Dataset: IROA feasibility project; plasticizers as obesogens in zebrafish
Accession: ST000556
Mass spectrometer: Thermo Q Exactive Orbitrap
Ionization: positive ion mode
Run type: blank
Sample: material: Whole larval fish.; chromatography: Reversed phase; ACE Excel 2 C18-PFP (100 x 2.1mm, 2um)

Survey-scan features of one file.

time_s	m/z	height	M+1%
40	664.744	6.6e5	-
40	732.731	5.0e5	-
40	722.704	3.9e5	-
40	662.750	3.6e5	-
40	400.827	2.4e6	-
40	402.824	2.4e6	3
40	470.810	1.2e6	4
40	468.816	1.1e6	-
40	528.770	8.9e5	-
40	526.774	6.1e5	-
40	654.715	5.1e5	-
40	594.759	4.7e5	-
40	530.765	4.1e5	-
40	346.861	4.0e5	-
40	712.675	3.8e5	-
40	148.935	5.4e6	1
40	274.881	4.7e6	2
40	332.838	2.9e6	4
40	460.781	1.5e6	2
40	458.784	9.6e5	-
40	586.730	6.6e5	13
40	516.743	6.4e5	-
40	644.687	4.9e5	-
40	278.875	4.7e5	-
40	584.728	4.3e5	-
40	702.645	4.2e5	-
40	704.641	3.9e5	-
40	646.686	3.6e5	-
40	209.089	3.5e6	7
40	392.794	3.2e6	3
40	390.797	2.4e6	2
40	210.887	2.1e6	-
40	518.743	1.0e6	-
40	336.833	9.1e5	-
40	576.697	7.9e5	8
40	520.738	6.9e5	-
40	634.659	5.4e5	21
40	454.746	4.0e5	-
40	574.699	3.7e5	-
41	206.894	2.0e7	1
41	268.847	2.3e6	-
41	450.754	2.0e6	3
41	508.710	1.2e6	-
41	448.754	1.2e6	-
41	510.707	9.5e5	-
41	694.611	4.7e5	-
41	512.705	4.2e5	-
41	692.619	3.9e5	-
41	264.853	7.9e6	1
41	322.810	3.9e6	-
41	326.804	2.4e6	-
41	442.721	2.1e6	-
41	566.669	9.6e5	-
41	568.665	8.3e5	-
41	626.623	6.4e5	11
41	506.713	6.1e5	-
41	624.627	5.8e5	-
41	570.663	4.9e5	-
41	328.801	4.6e5	-
41	684.588	4.6e5	-
41	742.546	4.2e5	29
41	802.497	4.2e5	17
41	564.672	4.1e5	-
41	682.588	3.9e5	16
41	80.948	5.0e7	-
41	324.807	4.8e6	-
41	382.767	3.8e6	-
41	380.768	2.4e6	-
41	384.763	2.4e6	-
41	440.726	2.4e6	-
41	498.685	1.4e6	-
41	438.728	1.3e6	-
41	444.720	8.7e5	-
41	386.761	7.3e5	-
41	560.634	6.5e5	-
41	614.600	5.8e5	23
41	800.505	3.6e5	-
41	500.682	1.2e6	-
41	558.637	1.1e6	-
41	556.639	9.3e5	-
41	616.598	9.0e5	-
41	618.592	6.8e5	-
41	502.675	6.5e5	-
41	496.684	6.2e5	-
41	792.468	5.2e5	-
41	790.474	4.7e5	-
41	674.557	4.6e5	-
41	676.555	3.9e5	-
41	554.644	3.8e5	-
41	794.471	3.6e5	-
41	82.945	1.8e7	-
41	732.516	4.1e5	-
41	734.512	3.6e5	-
42	138.906	2.0e7	-
42	256.821	2.0e7	-
42	254.824	1.5e7	-
42	140.903	1.4e7	-
42	196.864	1.3e7	-
42	198.861	1.3e7	-
42	258.817	9.5e6	-
42	314.779	8.8e6	-
42	372.736	6.7e6	-
42	316.775	5.8e6	-
42	312.781	5.5e6	-
42	374.734	5.3e6	-
42	430.694	4.9e6	-
42	432.693	4.7e6	-
42	200.859	4.1e6	-
42	370.741	3.4e6	-
42	490.650	2.9e6	-
42	434.689	2.6e6	-
42	488.656	2.6e6	-
42	142.900	2.4e6	-
42	606.570	2.3e6	-
42	376.730	2.2e6	-
42	548.611	2.1e6	-
42	428.700	2.1e6	-
42	260.813	1.9e6	-
42	492.650	1.8e6	-
42	318.771	1.7e6	-
42	782.439	1.6e6	-
42	546.612	1.6e6	-
42	550.608	1.6e6	-
42	604.570	1.5e6	38
42	784.435	1.3e6	-
42	780.440	1.2e6	24
42	486.659	1.1e6	-
42	664.525	9.9e5	-
42	666.520	9.7e5	-
42	436.686	8.4e5	-
42	494.645	7.7e5	-
42	552.606	7.7e5	-
42	722.483	6.7e5	20
42	662.530	6.3e5	-
42	778.448	6.3e5	20
42	378.729	5.8e5	-
42	786.437	5.7e5	-
42	544.617	5.7e5	-
42	668.523	5.6e5	-
42	726.478	5.2e5	-
42	202.856	4.9e5	-
42	636.543	4.9e5	-
42	635.546	4.8e5	-
42	956.316	3.6e5	-
42	608.566	2.0e6	18
42	607.564	6.1e5	-
42	637.542	4.4e5	-
42	958.311	3.8e5	-
42	898.362	3.8e5	-
42	175.118	4.5e5	5
44	83.060	1.6e6	6
44	106.086	3.8e5	4
45	157.170	1.6e6	9
46	150.113	7.4e5	6
46	172.956	4.7e5	4
47	120.102	1.3e6	6
47	164.128	8.7e5	7
48	118.086	2.9e6	5
48	82.026	3.7e5	-
50	116.071	7.7e5	5
54	135.095	2.0e7	4
56	114.066	6.3e5	6
56	155.054	5.7e5	3
65	182.985	1.4e6	-
69	79.021	4.6e5	2
72	115.028	7.7e5	-
72	103.520	5.3e5	-
75	102.034	6.0e5	-
86	129.052	6.5e5	5
98	97.029	9.5e5	5
98	113.060	3.7e5	6
102	83.022	3.6e5	-
105	130.050	1.4e6	5
105	140.068	6.1e5	-
110	148.523	3.7e6	-
110	160.031	8.0e5	1
110	139.518	4.8e5	-
110	283.007	3.6e5	-
110	134.035	7.2e6	-
110	152.046	3.4e6	-
110	218.028	1.7e6	4
110	199.054	1.5e6	-
110	163.033	1.2e6	-
110	145.023	1.2e6	-
110	125.018	4.6e5	-
110	157.528	2.8e6	2
110	181.043	2.4e6	-
110	221.036	6.6e6	0
110	216.081	5.5e6	0
117	139.050	4.1e5	5
119	152.070	5.2e5	8
122	116.053	6.8e5	-
133	132.102	3.8e5	8
134	105.037	9.6e5	-
150	142.164	1.7e7	6
150	96.159	8.8e5	5
150	141.158	2.0e6	-
151	125.986	2.6e6	-
151	141.959	2.1e6	-
152	138.122	3.5e7	0
152	132.102	4.3e5	7
152	91.113	2.5e6	-
152	137.119	8.8e5	-
153	79.018	1.9e6	-
173	139.050	9.6e5	6
184	116.107	1.4e6	7
188	153.052	3.6e5	6
202	128.019	4.2e5	-
204	188.101	1.0e7	3
204	171.075	8.8e5	4
204	182.081	7.0e5	9
204	142.096	5.4e5	2
214	88.023	2.1e6	-
214	102.034	3.8e5	-
266	143.996	1.4e6	-
280	159.969	1.4e6	-
291	139.982	9.3e5	-
293	83.022	4.6e5	-
314	102.970	5.8e5	-
318	84.960	9.1e5	-
338	152.070	4.6e5	7
376	90.055	4.8e5	-
376	156.138	7.9e5	11
376	102.128	5.6e5	7
377	172.106	3.8e7	3
377	126.101	5.4e6	2
377	83.060	1.5e6	5
377	166.086	2.1e6	10
377	171.103	1.5e6	-
377	162.998	5.9e5	-
387	70.012	7.6e5	-
389	157.083	5.3e5	7
391	219.125	5.7e5	-
397	139.073	1.3e6	6
397	119.049	5.7e5	-
397	99.080	5.5e5	8
397	116.546	3.6e5	-
399	194.118	1.0e6	-
399	217.104	1.1e6	10
399	195.122	1.1e6	8
400	232.129	8.9e5	-
400	224.111	4.3e5	13
406	98.512	1.8e6	-
406	244.129	3.7e5	-
410	135.102	9.2e5	7
410	157.083	7.6e5	6
410	124.112	4.6e5	8
411	138.091	9.2e5	8
411	122.096	1.6e7	9
413	274.139	4.9e5	3
413	224.110	3.9e5	14
414	232.128	8.3e5	-
414	111.044	5.4e5	6
424	239.148	4.8e5	9
425	114.091	3.6e6	7
425	136.073	4.6e5	8
425	113.059	6.1e5	6
432	158.961	8.6e5	-
433	82.537	6.0e5	-
435	181.083	5.4e5	8
435	141.091	3.8e5	7
437	145.035	3.6e5	-
440	300.201	3.7e5	12
442	144.982	3.6e5	-
443	150.127	1.5e6	10
444	192.138	3.8e5	13
447	113.096	6.9e5	7
456	171.099	1.4e6	8
456	149.117	9.1e5	-
457	169.086	4.4e5	10
459	230.097	2.9e6	18
459	208.116	9.2e7	19
459	191.089	2.4e7	13
459	238.115	5.6e6	-
459	83.060	5.3e6	6
459	198.104	4.0e6	-
459	111.039	2.9e6	-
459	207.110	2.9e6	-
459	205.097	1.4e6	22
459	217.130	1.2e6	-
459	423.243	9.3e5	19
459	155.090	7.5e5	-
459	190.083	7.3e5	-
459	141.110	6.1e5	-
459	162.110	6.0e5	-
459	254.089	5.7e5	-
459	237.113	5.5e5	-
459	132.077	5.1e5	6
459	188.070	3.9e5	8
459	147.066	3.8e5	6
460	216.133	1.8e8	0
460	199.108	4.4e7	0
460	215.130	1.7e7	-
460	79.018	1.8e6	-
460	169.125	1.1e6	-
460	431.259	1.0e6	-
460	214.127	7.1e5	-
460	220.115	6.8e5	18
460	126.092	4.9e5	-
460	139.095	1.2e6	-
460	170.109	4.5e5	-
460	157.063	3.9e5	-
460	228.133	1.6e6	-
461	99.531	7.7e6	0
461	100.033	5.8e5	-
464	300.166	6.8e5	3
464	292.148	3.7e5	18
467	82.537	5.9e5	-
467	115.075	3.8e5	7
469	250.127	1.1e6	19
469	258.143	2.2e6	2
469	240.133	4.0e5	-
472	138.091	1.7e6	8
472	158.097	3.8e5	13
472	130.159	1.4e6	8
473	169.086	4.3e5	10
473	209.078	5.3e5	9
474	132.475	6.2e5	-
474	198.106	3.2e7	8
474	140.068	1.0e6	5
474	180.070	1.0e6	15
474	168.562	8.6e5	13
474	83.060	1.8e6	5
477	220.116	4.0e5	16
477	228.133	7.1e5	-
478	216.138	5.0e5	15
482	155.118	8.0e5	8
483	197.078	6.1e5	9
488	274.140	3.9e6	2
488	266.121	2.1e6	15
488	220.116	3.9e7	19
488	146.093	3.0e6	8
488	219.110	1.3e6	-
488	198.209	7.2e5	-
488	174.110	6.1e5	-
488	228.133	8.2e7	-
488	227.130	7.3e6	-
488	153.111	6.2e6	1
488	83.060	4.7e6	5
488	111.039	3.2e6	-
488	181.125	1.5e6	-
488	179.110	9.9e5	-
488	229.140	8.8e5	-
488	183.141	7.9e5	-
488	152.108	4.4e5	-
488	76.030	4.4e5	-
488	176.126	4.4e5	15
488	230.138	4.0e5	-
490	169.086	4.8e5	9
493	296.131	4.6e5	20
493	304.150	1.0e6	4
493	92.522	4.2e5	-
494	211.094	5.0e5	9
501	271.114	6.3e5	12
502	70.012	1.1e6	-
505	295.114	3.7e5	17
507	271.114	6.1e5	13
508	90.526	1.6e7	-
508	109.101	2.2e6	8
508	127.112	7.8e5	9
508	179.110	1.8e6	1
508	171.089	6.2e5	10
511	83.060	2.3e6	5
511	200.017	4.3e5	8
511	150.023	3.8e5	19
511	127.526	3.8e5	-
511	175.013	3.6e5	12
511	134.045	3.8e7	5
511	178.035	6.2e6	5
511	256.079	5.1e6	9
511	138.013	4.4e6	-
511	149.521	3.7e6	2
511	116.034	2.4e6	4
511	132.029	1.9e6	4
511	88.039	1.5e6	4
511	160.024	1.5e6	6
511	129.007	1.0e6	-
511	197.008	1.0e6	13
511	213.018	5.1e5	7
511	74.024	4.6e5	-
511	116.018	4.6e5	-
511	171.992	4.3e5	-
512	283.115	4.0e5	16
515	157.086	4.7e5	10
518	91.027	1.1e6	-
520	271.114	5.5e5	12
520	149.045	5.4e5	2
520	167.055	3.6e5	-
522	329.156	4.2e5	13
523	111.020	9.5e5	-
523	139.052	3.6e5	-
523	167.083	5.7e6	6
523	189.065	8.7e5	-
525	212.118	7.6e5	15
525	169.086	5.4e5	9
527	171.102	5.2e5	10
527	111.080	3.7e5	7
527	185.115	8.2e6	8
527	107.070	1.1e6	5
527	180.159	9.9e5	9
